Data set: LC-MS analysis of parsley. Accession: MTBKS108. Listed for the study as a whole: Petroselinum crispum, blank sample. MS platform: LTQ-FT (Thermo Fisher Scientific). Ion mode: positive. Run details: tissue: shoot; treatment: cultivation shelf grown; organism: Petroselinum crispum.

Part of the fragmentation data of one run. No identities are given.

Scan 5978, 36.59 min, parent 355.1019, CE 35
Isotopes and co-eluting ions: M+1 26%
top, over 70%: m/z 162.986
high, 30 to 70%: m/z 193.009
low, up to 10%: m/z 144.961 / 337.167

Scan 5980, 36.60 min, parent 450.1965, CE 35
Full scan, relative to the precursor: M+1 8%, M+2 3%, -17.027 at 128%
top, over 70%: m/z 167.087 / 397.190 / 415.198 / 433.067
high, 30 to 70%: m/z 287.161 / 373.157 / 432.179
mid, 10 to 30%: m/z 288.165 / 379.074 / 414.496 / 431.231
low, up to 10%: m/z 139.094 / 149.039 / 157.081 / 185.103 / 230.997 / 248.885 / 269.233 / 270.248 / 275.149 / 276.960 / 360.279 / 361.228 / 368.877 / 404.110 / 405.119 / 409.003 / 413.664

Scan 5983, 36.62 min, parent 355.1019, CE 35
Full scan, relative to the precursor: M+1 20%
top, over 70%: m/z 162.982
high, 30 to 70%: m/z 192.998
low, up to 10%: m/z 144.930 / 337.201

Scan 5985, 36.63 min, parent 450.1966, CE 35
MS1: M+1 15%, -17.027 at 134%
top, over 70%: m/z 167.080 / 414.913 / 433.204
high, 30 to 70%: m/z 373.209 / 397.183 / 432.397
mid, 10 to 30%: m/z 276.935 / 287.134 / 288.172 / 379.129 / 431.220
low, up to 10%: m/z 139.109 / 172.984 / 185.079 / 228.985 / 231.233 / 248.945 / 268.757 / 271.111 / 289.340 / 351.258 / 360.428 / 368.827 / 403.809 / 405.293 / 409.257 / 412.743 / 441.929

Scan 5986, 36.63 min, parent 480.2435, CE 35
top, over 70%: m/z 318.116
high, 30 to 70%: m/z 317.104
mid, 10 to 30%: m/z 462.232
low, up to 10%: m/z 248.910 / 295.035 / 361.143 / 403.301 / 434.369 / 463.181

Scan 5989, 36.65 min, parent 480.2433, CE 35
top, over 70%: m/z 318.176
high, 30 to 70%: m/z 317.102
mid, 10 to 30%: m/z 403.180 / 461.233 / 462.214
low, up to 10%: m/z 248.902 / 258.736 / 295.121 / 349.233 / 361.219 / 434.092 / 463.240

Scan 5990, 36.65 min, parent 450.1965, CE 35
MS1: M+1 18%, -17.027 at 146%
top, over 70%: m/z 167.099 / 397.149 / 433.065
high, 30 to 70%: m/z 287.095 / 415.265 / 432.267
mid, 10 to 30%: m/z 249.052 / 288.154 / 373.123 / 378.972 / 405.315 / 431.253
low, up to 10%: m/z 139.075 / 185.060 / 225.069 / 229.205 / 230.820 / 269.168 / 270.312 / 277.004 / 289.265 / 325.293 / 361.388 / 369.148 / 406.266 / 408.983 / 437.059 / 441.103

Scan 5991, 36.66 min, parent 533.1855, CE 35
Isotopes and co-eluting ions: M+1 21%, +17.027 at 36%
top, over 70%: m/z 325.167 / 514.398 / 515.316
high, 30 to 70%: m/z 285.275 / 326.298 / 357.153 / 377.250 / 385.249 / 523.650
mid, 10 to 30%: m/z 192.926 / 228.794 / 278.132 / 334.211 / 403.350 / 412.374 / 424.417 / 453.706 / 467.297 / 468.297 / 473.127 / 485.312 / 486.785 / 487.450 / 489.294 / 497.080 / 515.978 / 518.404 / 524.348

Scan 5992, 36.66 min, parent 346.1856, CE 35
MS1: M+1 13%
top, over 70%: m/z 149.078 / 325.248 / 328.224
high, 30 to 70%: m/z 130.996 / 138.060 / 333.921
mid, 10 to 30%: m/z 133.064 / 173.070 / 174.036 / 229.102 / 300.052 / 329.151
low, up to 10%: m/z 136.970 / 155.032 / 165.978 / 167.094 / 183.881 / 186.901 / 214.929 / 245.095 / 269.188 / 274.225 / 286.183 / 287.030 / 292.361 / 305.283 / 310.110 / 318.200

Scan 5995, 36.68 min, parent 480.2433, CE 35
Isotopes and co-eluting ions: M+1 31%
top, over 70%: m/z 318.183
high, 30 to 70%: m/z 316.999 / 462.238
mid, 10 to 30%: m/z 249.078 / 294.937 / 361.114 / 403.215 / 434.304 / 444.772 / 461.228 / 463.367
low, up to 10%: m/z 237.132 / 259.021 / 300.160 / 349.300 / 417.241 / 421.210 / 435.988

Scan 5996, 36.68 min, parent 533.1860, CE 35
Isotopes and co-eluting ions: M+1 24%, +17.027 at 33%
top, over 70%: m/z 515.325
high, 30 to 70%: m/z 193.078 / 325.181 / 514.416
mid, 10 to 30%: m/z 285.188 / 306.850 / 357.070 / 370.253 / 371.204 / 377.198 / 409.198 / 415.334 / 430.378 / 449.674 / 459.416 / 475.161 / 489.315 / 490.390 / 518.266
low, up to 10%: m/z 321.321 / 353.167 / 355.006 / 418.094 / 428.517 / 462.703 / 464.407 / 516.426 / 524.197

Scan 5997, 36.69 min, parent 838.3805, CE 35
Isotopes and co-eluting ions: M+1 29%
top, over 70%: m/z 793.429 / 810.499 / 821.473
high, 30 to 70%: m/z 820.494
mid, 10 to 30%: m/z 709.523 / 803.543 / 804.495
low, up to 10%: m/z 462.400 / 590.259 / 601.438 / 618.448 / 658.433 / 665.480 / 675.517 / 681.397 / 682.371 / 691.505 / 692.270 / 699.507 / 710.475 / 775.750 / 776.581 / 778.421 / 779.553 / 786.356 / 794.363 / 796.458 / 822.471

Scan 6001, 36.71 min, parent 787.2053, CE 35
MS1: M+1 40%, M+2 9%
top, over 70%: m/z 287.085

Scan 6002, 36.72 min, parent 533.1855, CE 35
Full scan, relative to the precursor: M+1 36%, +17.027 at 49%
top, over 70%: m/z 515.158
high, 30 to 70%: m/z 192.963 / 325.318 / 401.284 / 514.281
mid, 10 to 30%: m/z 151.093 / 194.198 / 285.108 / 357.315 / 370.307 / 371.110 / 387.369 / 403.228 / 412.080 / 435.322 / 436.933 / 466.184 / 473.143 / 484.092 / 489.523 / 515.911 / 524.565
low, up to 10%: m/z 353.058 / 377.091 / 472.470 / 497.105 / 512.794 / 523.738

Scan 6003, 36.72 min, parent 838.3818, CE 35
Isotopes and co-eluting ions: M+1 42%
top, over 70%: m/z 793.453 / 810.486 / 821.479
high, 30 to 70%: m/z 820.520
mid, 10 to 30%: m/z 675.424 / 681.476 / 709.464 / 776.461 / 794.456 / 803.619 / 804.585
low, up to 10%: m/z 489.095 / 590.355 / 601.354 / 618.302 / 657.485 / 658.394 / 664.554 / 691.403 / 699.352 / 710.457 / 759.373 / 777.976 / 778.708 / 786.256 / 796.514 / 811.560 / 822.593

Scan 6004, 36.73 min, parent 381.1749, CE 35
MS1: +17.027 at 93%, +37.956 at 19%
top, over 70%: m/z 353.171 / 363.068
mid, 10 to 30%: m/z 129.108 / 173.045 / 219.101 / 309.231 / 354.062
low, up to 10%: m/z 154.975 / 157.883 / 199.216 / 201.166 / 264.805 / 273.041 / 278.754 / 285.297 / 296.226 / 310.333 / 315.078 / 324.353 / 326.926 / 335.219 / 344.139 / 345.242 / 351.168 / 352.252 / 363.907 / 364.978

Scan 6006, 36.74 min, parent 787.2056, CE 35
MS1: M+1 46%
top, over 70%: m/z 287.083

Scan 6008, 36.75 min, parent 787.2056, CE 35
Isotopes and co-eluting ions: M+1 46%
top, over 70%: m/z 287.086
mid, 10 to 30%: m/z 288.119

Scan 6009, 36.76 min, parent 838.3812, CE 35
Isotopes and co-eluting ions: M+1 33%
top, over 70%: m/z 793.483 / 810.511 / 821.483
high, 30 to 70%: m/z 820.565
mid, 10 to 30%: m/z 709.464 / 776.490 / 803.558 / 804.529
low, up to 10%: m/z 303.130 / 462.295 / 471.242 / 618.381 / 647.256 / 657.446 / 658.417 / 664.438 / 665.404 / 674.523 / 681.306 / 682.394 / 691.441 / 710.386 / 778.476 / 786.431 / 794.545 / 796.345 / 811.656 / 822.617

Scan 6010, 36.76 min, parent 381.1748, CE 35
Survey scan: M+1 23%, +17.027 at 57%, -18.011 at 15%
top, over 70%: m/z 353.241 / 363.156
high, 30 to 70%: m/z 351.250
mid, 10 to 30%: m/z 173.014 / 219.121 / 290.921 / 297.231 / 307.274 / 321.244 / 337.021 / 345.279 / 362.258
low, up to 10%: m/z 128.950 / 132.982 / 168.177 / 217.209 / 249.060 / 267.204 / 280.142 / 282.174 / 295.173 / 304.778 / 320.322 / 332.981 / 334.381 / 335.158 / 352.302 / 364.320

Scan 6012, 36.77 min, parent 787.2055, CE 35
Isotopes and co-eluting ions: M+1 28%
top, over 70%: m/z 287.092

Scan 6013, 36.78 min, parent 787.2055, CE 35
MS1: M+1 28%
top, over 70%: m/z 287.105
mid, 10 to 30%: m/z 288.109

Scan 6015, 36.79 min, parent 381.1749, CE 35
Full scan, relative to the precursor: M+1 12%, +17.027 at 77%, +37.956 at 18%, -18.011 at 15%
top, over 70%: m/z 353.319 / 363.248
high, 30 to 70%: m/z 344.975
mid, 10 to 30%: m/z 128.963 / 218.916 / 284.341 / 307.944 / 335.038
low, up to 10%: m/z 173.046 / 174.983 / 205.144 / 206.899 / 276.196 / 277.181 / 293.032 / 310.337 / 315.006 / 317.378 / 321.696 / 325.032 / 326.264 / 327.184 / 328.265 / 333.041 / 337.296 / 351.320 / 369.878 / 371.385

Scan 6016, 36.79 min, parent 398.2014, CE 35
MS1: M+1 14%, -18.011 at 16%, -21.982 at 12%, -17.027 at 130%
top, over 70%: m/z 380.765
mid, 10 to 30%: m/z 298.948 / 316.977 / 334.847 / 363.136 / 379.729
low, up to 10%: m/z 155.098 / 173.069 / 201.035 / 218.953 / 258.786 / 295.037 / 315.996 / 362.408

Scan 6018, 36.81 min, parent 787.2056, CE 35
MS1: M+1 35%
top, over 70%: m/z 287.058
mid, 10 to 30%: m/z 288.056

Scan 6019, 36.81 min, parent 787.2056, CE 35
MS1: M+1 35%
top, over 70%: m/z 287.133
high, 30 to 70%: m/z 288.112
mid, 10 to 30%: m/z 289.082

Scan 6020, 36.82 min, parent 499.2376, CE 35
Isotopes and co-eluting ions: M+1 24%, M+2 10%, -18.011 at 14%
top, over 70%: m/z 481.208
low, up to 10%: m/z 352.200 / 379.137 / 463.267

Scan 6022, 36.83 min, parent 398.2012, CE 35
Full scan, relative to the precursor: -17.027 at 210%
top, over 70%: m/z 380.970
high, 30 to 70%: m/z 334.935 / 380.193
mid, 10 to 30%: m/z 298.967 / 316.966 / 363.265
low, up to 10%: m/z 173.073 / 201.132 / 219.016 / 315.938 / 334.070

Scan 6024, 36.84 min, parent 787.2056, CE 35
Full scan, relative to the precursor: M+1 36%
top, over 70%: m/z 287.142
high, 30 to 70%: m/z 288.114
low, up to 10%: m/z 289.160

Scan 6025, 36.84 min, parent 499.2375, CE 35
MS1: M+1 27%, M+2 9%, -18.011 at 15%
top, over 70%: m/z 481.258
low, up to 10%: m/z 352.078 / 379.171 / 433.223 / 463.249

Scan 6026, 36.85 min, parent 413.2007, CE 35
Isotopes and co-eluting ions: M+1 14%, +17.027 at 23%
top, over 70%: m/z 280.993 / 367.155 / 395.156
mid, 10 to 30%: m/z 251.167 / 295.127 / 317.141 / 368.299 / 369.205 / 377.171 / 381.868 / 394.132 / 403.974
low, up to 10%: m/z 163.021 / 189.086 / 231.995 / 233.234 / 299.278 / 303.201 / 326.017 / 347.191 / 351.275 / 353.153 / 355.211 / 378.318 / 387.472 / 396.271 / 398.222 / 404.771

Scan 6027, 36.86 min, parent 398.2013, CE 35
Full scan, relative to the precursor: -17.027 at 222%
top, over 70%: m/z 381.009
high, 30 to 70%: m/z 380.355
mid, 10 to 30%: m/z 299.066 / 316.973 / 335.049 / 363.249
low, up to 10%: m/z 173.047 / 201.059 / 218.958 / 259.069 / 281.022 / 295.109 / 316.000 / 379.427

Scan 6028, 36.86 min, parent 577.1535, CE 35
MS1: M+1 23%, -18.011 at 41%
top, over 70%: m/z 457.287 / 559.170
high, 30 to 70%: m/z 511.250 / 529.248 / 541.277
mid, 10 to 30%: m/z 481.255 / 499.253 / 523.231
low, up to 10%: m/z 421.246 / 427.146 / 439.176

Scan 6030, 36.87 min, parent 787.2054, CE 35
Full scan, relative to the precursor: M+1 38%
top, over 70%: m/z 287.129
high, 30 to 70%: m/z 288.132
low, up to 10%: m/z 289.186

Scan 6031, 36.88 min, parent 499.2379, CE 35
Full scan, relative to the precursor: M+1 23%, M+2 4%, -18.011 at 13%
top, over 70%: m/z 481.212
low, up to 10%: m/z 352.343 / 379.100 / 433.282 / 461.151 / 463.221 / 483.007

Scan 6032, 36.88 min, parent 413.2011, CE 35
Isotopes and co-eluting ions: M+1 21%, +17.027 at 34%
top, over 70%: m/z 280.980
high, 30 to 70%: m/z 367.073 / 395.308
mid, 10 to 30%: m/z 250.983 / 287.137 / 295.200 / 377.200
low, up to 10%: m/z 144.991 / 162.964 / 187.132 / 214.999 / 227.026 / 248.976 / 267.185 / 291.192 / 299.291 / 316.898 / 329.158 / 335.112 / 345.192 / 348.993 / 353.342 / 366.354 / 369.299 / 371.213 / 385.253 / 396.202 / 403.717

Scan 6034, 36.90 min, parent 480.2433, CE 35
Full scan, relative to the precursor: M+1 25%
top, over 70%: m/z 463.169
high, 30 to 70%: m/z 319.113 / 403.205
mid, 10 to 30%: m/z 349.212 / 361.151 / 423.145 / 433.148 / 445.230
low, up to 10%: m/z 151.080 / 300.059 / 301.086 / 317.116 / 318.002 / 327.075 / 337.256 / 350.192 / 366.069 / 404.301 / 414.808 / 419.221 / 421.383 / 427.180 / 435.142 / 437.179 / 446.467 / 464.270

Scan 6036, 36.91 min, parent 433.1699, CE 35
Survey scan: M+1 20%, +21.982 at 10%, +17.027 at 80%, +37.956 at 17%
top, over 70%: m/z 415.202
high, 30 to 70%: m/z 139.113 / 271.003 / 373.133 / 397.191
mid, 10 to 30%: m/z 126.991 / 157.180 / 167.097 / 173.028 / 184.862 / 230.866 / 259.131 / 276.955 / 329.125 / 387.117 / 389.286 / 414.461
low, up to 10%: m/z 149.139 / 150.952 / 212.988 / 301.078 / 319.069 / 328.293 / 351.185 / 369.216 / 379.170 / 405.346 / 424.367

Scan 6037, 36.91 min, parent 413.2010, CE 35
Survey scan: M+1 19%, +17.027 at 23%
top, over 70%: m/z 280.973
high, 30 to 70%: m/z 395.288
mid, 10 to 30%: m/z 163.096 / 251.091 / 353.058 / 367.012 / 377.059 / 394.421
low, up to 10%: m/z 136.924 / 145.115 / 183.873 / 215.169 / 233.033 / 245.075 / 250.067 / 258.899 / 294.918 / 301.187 / 306.913 / 309.302 / 334.854 / 336.927 / 351.428 / 354.198 / 369.179 / 378.204 / 385.157 / 399.841

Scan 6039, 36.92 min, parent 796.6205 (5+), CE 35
top, over 70%: m/z 987.299
high, 30 to 70%: m/z 764.848 / 954.940 / 959.961
mid, 10 to 30%: m/z 533.113 / 740.711 / 760.986 / 768.163 / 813.575 / 817.927 / 884.677 / 912.864 / 922.640 / 934.612 / 1019.690
low, up to 10%: m/z 452.989 / 549.993 / 728.698 / 755.634 / 778.514 / 784.723 / 785.749 / 827.973 / 852.458 / 955.896 / 966.482 / 981.339 / 1052.211

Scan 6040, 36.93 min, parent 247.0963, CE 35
top, over 70%: m/z 229.047
mid, 10 to 30%: m/z 174.979
low, up to 10%: m/z 162.998 / 201.090

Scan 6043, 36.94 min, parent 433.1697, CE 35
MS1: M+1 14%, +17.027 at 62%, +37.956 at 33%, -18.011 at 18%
top, over 70%: m/z 415.148
high, 30 to 70%: m/z 139.095 / 271.074 / 373.134 / 397.148 / 414.442
mid, 10 to 30%: m/z 156.985 / 167.018 / 172.963 / 185.180 / 230.944 / 276.926 / 319.193 / 329.145 / 387.049 / 389.233
low, up to 10%: m/z 127.084 / 247.156 / 249.166 / 253.177 / 259.121 / 301.147 / 313.153 / 351.158 / 369.249 / 379.119 / 385.245 / 424.095

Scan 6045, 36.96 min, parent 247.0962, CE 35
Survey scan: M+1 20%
top, over 70%: m/z 229.074
mid, 10 to 30%: m/z 174.972
low, up to 10%: m/z 163.090 / 201.080

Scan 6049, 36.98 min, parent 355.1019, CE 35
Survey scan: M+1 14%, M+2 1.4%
top, over 70%: m/z 162.991
mid, 10 to 30%: m/z 193.090

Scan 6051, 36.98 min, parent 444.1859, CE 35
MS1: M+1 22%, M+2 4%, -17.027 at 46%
top, over 70%: m/z 247.090
low, up to 10%: m/z 264.911 / 408.664 / 426.476

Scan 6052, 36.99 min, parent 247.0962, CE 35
top, over 70%: m/z 229.073
mid, 10 to 30%: m/z 174.984
low, up to 10%: m/z 163.004 / 201.126

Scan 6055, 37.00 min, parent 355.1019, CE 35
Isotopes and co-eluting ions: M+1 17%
top, over 70%: m/z 163.026
mid, 10 to 30%: m/z 192.998

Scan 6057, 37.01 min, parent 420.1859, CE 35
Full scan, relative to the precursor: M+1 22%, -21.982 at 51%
top, over 70%: m/z 258.773 / 295.081
high, 30 to 70%: m/z 222.987
mid, 10 to 30%: m/z 240.891 / 252.802 / 270.997
low, up to 10%: m/z 127.032 / 132.985 / 137.030 / 149.880 / 175.047 / 205.083 / 217.055 / 234.958 / 240.265 / 257.745 / 270.315 / 277.072 / 284.097 / 288.139 / 401.226 / 411.006

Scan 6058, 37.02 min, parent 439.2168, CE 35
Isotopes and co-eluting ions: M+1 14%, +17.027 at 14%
top, over 70%: m/z 421.185
high, 30 to 70%: m/z 307.022 / 420.255
mid, 10 to 30%: m/z 277.130 / 306.363 / 358.200 / 391.165 / 393.314 / 403.232 / 409.162 / 422.271
low, up to 10%: m/z 213.060 / 231.031 / 259.146 / 317.161 / 318.271 / 319.324 / 348.165 / 359.386 / 373.731 / 375.111 / 377.159 / 379.240 / 384.340 / 395.013 / 396.218 / 402.212 / 430.060

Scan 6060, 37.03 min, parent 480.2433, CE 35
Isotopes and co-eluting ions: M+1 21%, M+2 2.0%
top, over 70%: m/z 318.131
high, 30 to 70%: m/z 295.089 / 316.996 / 422.260
mid, 10 to 30%: m/z 151.047 / 258.950 / 282.716 / 294.365 / 444.094 / 462.318
low, up to 10%: m/z 258.117 / 265.005 / 272.919 / 278.990 / 300.954 / 313.233 / 331.038 / 347.232 / 359.247 / 377.218 / 405.309 / 413.831 / 433.972 / 444.958 / 461.530 / 463.252 / 468.548 / 471.364

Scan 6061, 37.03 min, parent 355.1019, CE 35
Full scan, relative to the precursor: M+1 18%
top, over 70%: m/z 162.983
mid, 10 to 30%: m/z 193.085
low, up to 10%: m/z 145.042
